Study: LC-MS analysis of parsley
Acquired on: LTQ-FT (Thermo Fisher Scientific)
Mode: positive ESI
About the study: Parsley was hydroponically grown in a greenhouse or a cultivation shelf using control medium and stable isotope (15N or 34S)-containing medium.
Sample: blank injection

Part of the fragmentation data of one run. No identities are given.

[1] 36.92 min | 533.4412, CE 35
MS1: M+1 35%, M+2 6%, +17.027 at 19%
251.0648:43
262.2950:73
265.3105:83
308.7930:33
471.3086:55
474.2168:30
477.5801:43
491.8644:31
515.1479:100
516.4387:46

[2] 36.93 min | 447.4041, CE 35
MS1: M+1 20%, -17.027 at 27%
195.1265:18
213.0405:18
215.1862:14
239.1122:20
254.8232:28
256.9916:11
291.1348:17
299.8271:39
312.7762:45
373.6690:8
387.2513:14
388.2663:12
402.4365:11
405.8586:18
411.0582:20
411.7057:18
427.2285:14
429.2893:64
431.3183:100
432.7525:49
437.0359:11
441.8155:16

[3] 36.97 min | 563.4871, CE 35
255.2653:23
290.8860:28
298.0873:100
313.0573:55
325.3842:30
371.3821:27
423.2228:25
484.0891:28
501.3309:33
531.4235:38
534.6767:15
544.6507:28
549.9026:55

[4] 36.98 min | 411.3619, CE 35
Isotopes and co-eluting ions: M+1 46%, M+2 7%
116.9026:5
123.0431:9
128.0011:5
141.1200:11
142.9839:8
146.9229:11
157.0306:16
161.1052:3
168.9853:4
174.7870:7
182.8634:6
197.1850:14
199.1965:5
200.9023:5
203.2492:11
205.1443:4
213.0847:5
215.0100:6
235.1094:4
239.2443:9
249.2512:6
271.2788:8
285.3187:14
291.1445:6
295.1601:18
301.2200:10
310.3772:17
315.3886:15
363.9664:4
365.4184:7
370.2332:16
393.3260:100
400.2775:5

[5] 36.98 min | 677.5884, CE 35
329.2573:23
369.1625:100
426.9821:32
432.0278:42
533.6740:29
621.4483:39
659.0126:55
660.5121:23
667.8517:87

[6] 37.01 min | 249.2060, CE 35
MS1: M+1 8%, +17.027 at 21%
96.9995:1
100.9252:9
114.9289:39
116.9133:11
134.9774:3
173.0454:100
174.9828:12
178.9360:2
193.1880:3
203.0771:6
205.0266:2
213.2116:1
217.0865:2
220.8806:4
225.8643:1
231.0321:20
239.9234:2

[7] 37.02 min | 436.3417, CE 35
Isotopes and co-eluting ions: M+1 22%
150.1464:5
209.1746:9
240.2434:8
275.0586:4
283.3372:17
299.1476:7
391.3112:52
392.0407:100
392.7683:3
395.8781:10
419.3682:31
420.1978:5
420.8870:17
422.1317:33

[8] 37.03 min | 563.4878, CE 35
176.1694:24
255.1347:66
303.3505:17
311.2679:14
313.0916:100
428.2937:22
491.1032:16
518.6066:14
521.8302:40
535.9102:19
545.4318:66

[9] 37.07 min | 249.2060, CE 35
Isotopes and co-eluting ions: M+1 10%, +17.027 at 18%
100.9780:6
114.9097:25
116.9655:15
123.1029:1
133.1423:2
152.9356:1
159.1788:2
173.0177:100
174.9874:3
191.1270:4
193.0180:1
203.2285:3
207.0436:3
208.0295:2
221.1797:4
231.0862:15

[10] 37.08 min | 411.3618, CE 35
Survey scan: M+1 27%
119.0177:6
121.0529:21
128.0188:7
132.9207:9
145.0766:9
147.0388:13
157.1884:31
163.0623:13
165.0388:7
168.9238:9
173.2047:6
175.0955:19
197.1669:12
201.0325:5
205.1205:16
217.0923:11
229.2188:7
245.2242:5
247.0841:13
252.2490:6
257.2411:6
260.2613:7
271.2812:45
273.3219:7
277.2264:8
283.8886:6
297.1104:10
304.9903:5
311.0789:4
325.3610:7
348.9663:5
353.4159:5
370.0032:9
375.3622:18
393.3633:100
394.0070:7

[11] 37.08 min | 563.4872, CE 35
255.2237:38
313.1229:100
325.1943:66
348.9290:19
370.8707:42
414.0388:31
479.5021:12
517.4129:47
522.0545:54
533.4269:38
547.6172:16
553.7736:21

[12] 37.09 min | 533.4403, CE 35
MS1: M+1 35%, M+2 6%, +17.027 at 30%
175.0858:43
180.8954:33
195.0545:20
232.7453:27
252.2929:27
259.2616:30
282.2927:63
370.8200:40
436.4533:27
459.7264:33
489.1556:80
495.3644:27
511.4932:54
514.9217:100
517.9666:30
521.5695:20
528.1184:60

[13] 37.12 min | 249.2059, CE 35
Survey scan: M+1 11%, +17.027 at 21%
100.9854:6
114.9572:36
116.8724:17
173.0009:100
174.9436:7
177.1818:2
192.7984:1
203.0119:6
207.7640:4
221.1420:4
228.0994:2
231.0851:12
234.2761:3

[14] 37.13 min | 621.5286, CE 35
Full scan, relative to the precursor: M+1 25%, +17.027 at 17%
255.0541:16
307.2197:16
491.0652:24
533.6810:22
580.9893:27
589.0729:100
593.7076:18
603.5087:24
611.4977:20
612.4387:44

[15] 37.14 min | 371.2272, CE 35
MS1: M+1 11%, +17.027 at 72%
129.0546:7
132.9576:100
140.8622:5
177.0937:70
199.2211:3
212.9180:5
220.9971:12
223.0756:8
247.0677:7
253.3005:8
258.9247:3
265.1147:11
281.3109:5
283.2143:29
297.2815:4
309.2296:21
310.3033:12
312.7114:4
315.2020:5
325.3819:22
327.2225:20
329.9626:22
340.3130:5
347.9945:4
348.6880:5
350.3762:17
351.1715:8
352.4302:34
353.1018:72
353.8207:27
354.9716:23
362.4412:9

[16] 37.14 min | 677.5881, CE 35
310.9832:100
369.2598:97
501.2115:29
567.0270:46
620.6859:43
667.0428:24
668.3608:51

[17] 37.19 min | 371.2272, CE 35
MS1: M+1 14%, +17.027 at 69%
133.0101:100
136.9960:2
147.0305:3
177.0821:54
185.8989:2
195.0662:4
215.0551:4
219.2435:2
221.0643:20
239.1105:2
241.1389:5
247.2508:4
259.2223:7
265.2598:21
267.1957:5
283.2826:30
309.2564:8
310.7228:3
313.1293:2
318.2892:7
327.3135:16
329.9691:4
331.1967:2
334.8461:2
348.0269:4
351.4069:2
353.1227:43
354.1595:7
355.0576:16
357.1515:2

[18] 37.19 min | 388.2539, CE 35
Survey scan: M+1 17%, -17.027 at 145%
189.0255:1
307.0092:2
310.7198:2
353.2775:1
370.7444:12
371.3670:100

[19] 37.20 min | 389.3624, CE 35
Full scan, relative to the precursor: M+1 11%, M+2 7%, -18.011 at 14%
123.1275:2
133.0142:2
195.1612:3
196.9774:3
209.1342:4
213.1868:4
221.1390:4
227.1288:2
228.0523:2
243.2727:2
255.0783:25
264.2388:2
313.0269:33
323.3966:3
343.1971:4
344.0396:3
348.0746:8
369.1717:4
371.2376:56
372.3614:100
373.3889:3
382.3847:3

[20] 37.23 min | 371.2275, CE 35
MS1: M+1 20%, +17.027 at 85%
117.0944:8
130.9041:3
132.9631:100
153.0755:2
157.0424:3
177.0840:74
195.0732:7
213.0023:2
221.0553:21
239.2356:7
255.2435:4
258.8805:2
265.1497:33
274.2100:2
283.1518:36
285.1827:3
314.9559:7
327.2688:44
330.2987:7
343.4005:5
347.1685:4
353.3876:43
354.3210:8
355.3318:5
358.6881:4

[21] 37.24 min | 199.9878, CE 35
79.0086:7
82.0164:7
96.0951:41
96.9496:28
97.9465:24
109.0484:12
111.0992:30
113.9555:6
114.9870:16
122.0324:13
125.9819:7
128.0939:15
129.0134:10
139.0019:15
142.1188:5
154.0603:12
162.0756:4
170.9379:10
181.1604:7
182.1494:100
183.1503:18

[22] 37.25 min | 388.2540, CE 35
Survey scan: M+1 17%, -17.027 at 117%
346.9320:1
352.3941:1
371.2280:100

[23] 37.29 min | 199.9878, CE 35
74.0210:1
84.0035:1
121.1508:1
128.9566:1
158.9368:100
176.8291:2
181.0910:3
182.0658:4
183.1232:1

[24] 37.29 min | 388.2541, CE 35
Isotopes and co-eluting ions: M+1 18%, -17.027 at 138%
311.0249:1
369.2921:1
370.0948:3
371.3220:100
379.8687:1

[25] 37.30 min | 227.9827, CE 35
70.9386:1
95.0909:2
104.9800:1
109.1447:2
121.0398:1
152.9585:1
186.9390:100
199.1440:1
200.1612:2
207.0541:2
209.1915:5
210.0596:5
211.0076:2

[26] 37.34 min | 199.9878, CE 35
67.0188:1
71.9671:2
82.8742:3
107.9890:2
111.0811:1
122.0872:1
158.9103:100
163.1597:2
172.1808:1
181.0214:1
182.1047:4

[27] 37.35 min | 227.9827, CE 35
85.1080:2
94.8926:3
166.9494:1
171.1919:1
186.9271:100
191.0643:2
200.0637:2
204.9975:2
209.1772:8
210.1709:6
211.2338:2
212.1445:2

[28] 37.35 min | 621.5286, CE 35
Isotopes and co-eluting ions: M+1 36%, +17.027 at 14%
312.1483:20
314.9075:27
430.7076:100
485.4267:36
522.9004:18
533.2258:16
549.0503:16
579.7926:48
599.7844:43
603.4011:38
606.4678:16
612.6528:96

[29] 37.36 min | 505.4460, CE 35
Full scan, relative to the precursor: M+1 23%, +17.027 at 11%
193.1081:28
213.0146:23
235.9263:23
254.1783:25
255.2473:100
283.3278:19
312.9623:47
367.3127:17
371.0770:56
401.3036:21
433.4426:19
444.3317:45
445.9310:25
464.0169:19
487.3681:83
488.3267:81

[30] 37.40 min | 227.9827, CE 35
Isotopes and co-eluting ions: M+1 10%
90.9944:2
94.9469:1
169.0501:2
186.8434:100
200.1438:2
209.1634:6
210.1457:4

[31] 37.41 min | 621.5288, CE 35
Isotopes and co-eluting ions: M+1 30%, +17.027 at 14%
254.7899:89
313.0565:39
321.0818:75
577.4343:80
585.2390:96
603.1899:50
604.1953:100

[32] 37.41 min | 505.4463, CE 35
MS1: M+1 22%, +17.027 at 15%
199.2227:96
225.1445:54
373.8166:34
376.9529:29
380.2399:51
416.3868:50
447.0762:59
448.7043:71
462.8450:71
464.9038:30
469.8571:42
486.5469:100
496.8739:46
503.9175:59

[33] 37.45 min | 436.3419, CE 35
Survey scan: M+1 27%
133.1134:7
195.0891:8
200.9400:7
217.1675:6
259.2525:5
323.1623:4
334.2061:6
391.0269:18
392.1895:100
395.4338:6
418.1874:5
419.4870:20
427.5204:5
428.4817:12

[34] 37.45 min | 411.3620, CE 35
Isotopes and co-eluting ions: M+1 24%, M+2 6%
128.1629:22
145.0868:54
146.9618:27
157.1929:68
160.9702:24
171.0676:17
172.0355:26
173.1144:37
183.0782:24
187.9710:15
191.1515:22
192.9724:15
201.0686:26
203.1836:53
207.0063:15
213.2240:15
225.1485:29
229.0718:19
243.1758:21
253.2740:49
283.0778:26
295.2212:31
305.2593:41
309.2343:32
321.1587:15
322.7112:19
325.1429:19
345.3522:22
346.9838:35
366.8668:60
369.7448:100
392.9656:20
396.0405:49
400.8288:20

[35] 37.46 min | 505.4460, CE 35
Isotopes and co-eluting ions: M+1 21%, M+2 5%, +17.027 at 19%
233.2502:71
311.3393:100
313.1261:96
313.7945:60
314.7740:70
365.3393:30
433.0352:47
437.8100:41
460.3549:70
463.2914:36
464.1801:50
475.4383:57
477.4618:66
486.7969:100
488.5338:43

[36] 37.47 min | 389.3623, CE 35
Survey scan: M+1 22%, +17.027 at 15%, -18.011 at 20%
148.8847:7
255.0500:100
285.1747:8
293.0559:20
308.3415:10
313.2728:93
318.2477:8
329.3179:10
343.0189:18
345.8842:7
347.0792:11
348.1082:16
369.1470:11
371.3640:54
372.2376:33
377.4279:17

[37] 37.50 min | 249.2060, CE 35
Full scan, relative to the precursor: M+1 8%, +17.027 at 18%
114.9625:26
116.9698:12
133.0597:1
146.8261:2
172.9814:100
174.9670:11
176.9417:1
191.0046:1
193.0592:2
203.0703:6
207.9162:3
219.1847:1
220.8513:6
226.1255:2
226.9589:1
231.0174:10

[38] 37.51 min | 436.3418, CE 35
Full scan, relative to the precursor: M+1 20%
159.1688:4
177.0650:4
278.9532:7
297.3654:2
331.2216:3
351.4271:4
373.8817:3
377.1602:5
391.1535:28
392.1844:100
409.1015:5
410.4356:4
416.0143:4

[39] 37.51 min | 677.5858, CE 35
265.3638:43
369.3019:100
503.4011:88

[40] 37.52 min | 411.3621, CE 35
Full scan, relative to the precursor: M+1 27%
121.0586:11
146.9516:19
159.1019:8
161.1216:10
163.1319:8
173.0789:15
203.1857:9
213.0473:8
215.1602:10
267.3314:5
310.2750:10
312.9649:7
323.1786:15
327.3080:5
337.8448:5
341.2386:5
365.2915:14
369.8111:23
392.3642:8
393.4522:100
403.1503:11
